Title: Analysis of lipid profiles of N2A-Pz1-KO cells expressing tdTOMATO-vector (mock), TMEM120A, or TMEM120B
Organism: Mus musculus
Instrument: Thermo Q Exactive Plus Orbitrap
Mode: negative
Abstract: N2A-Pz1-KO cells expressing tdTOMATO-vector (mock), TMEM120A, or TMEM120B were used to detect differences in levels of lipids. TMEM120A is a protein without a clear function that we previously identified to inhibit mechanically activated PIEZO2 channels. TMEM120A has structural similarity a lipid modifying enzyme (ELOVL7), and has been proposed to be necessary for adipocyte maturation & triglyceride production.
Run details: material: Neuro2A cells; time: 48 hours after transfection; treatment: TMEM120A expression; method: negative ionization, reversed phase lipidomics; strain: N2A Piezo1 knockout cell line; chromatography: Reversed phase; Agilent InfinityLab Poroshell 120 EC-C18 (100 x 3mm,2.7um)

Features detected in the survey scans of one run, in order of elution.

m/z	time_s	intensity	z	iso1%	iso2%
554.3105	569	2.1e5	-	-	-
396.1790	569	6.3e4	-	-	-
782.4844	569	5.3e4	-	-	-
624.3145	569	5.1e4	-	-	-
582.3411	569	4.9e4	-	-	-
264.0340	569	4.3e4	-	-	-
390.2681	570	7.7e4	-	-	-
412.1738	570	5.4e4	-	-	-
1077.7045	570	5.4e4	-	-	-
529.3021	570	5.3e4	-	-	-
237.0409	570	4.3e4	-	-	-
387.1559	570	3.9e4	-	-	-
753.3853	570	6.7e4	-	-	-
363.1762	570	5.2e4	-	-	-
640.3468	571	8.4e4	-	-	-
555.3137	571	8.0e4	-	-	-
285.2433	571	7.0e4	-	-	-
547.2840	571	6.7e4	-	-	-
506.3063	571	6.4e4	-	-	-
648.3877	571	5.1e4	-	-	-
235.1702	571	2.7e5	1	25	-
261.1877	571	1.2e5	-	-	-
304.1982	571	1.1e5	1	23	38
534.2805	571	9.7e4	-	-	-
337.2382	571	8.0e4	-	-	-
538.3142	571	7.6e4	-	-	-
305.1946	572	2.7e5	1	16	-
467.2775	572	1.2e5	-	-	-
628.2842	572	7.2e4	-	-	-
229.9694	572	6.6e4	-	-	-
1055.6310	572	6.4e4	-	-	-
201.1769	572	5.8e4	-	-	-
666.3981	572	5.7e4	-	-	-
1078.6250	572	4.8e4	-	-	-
295.1579	572	4.6e4	-	-	-
325.2745	572	4.1e4	-	-	-
686.3659	572	4.0e4	-	-	-
573.2076	572	8.3e4	-	-	-
401.3018	572	7.1e4	-	-	-
983.6048	572	7.1e4	-	-	-
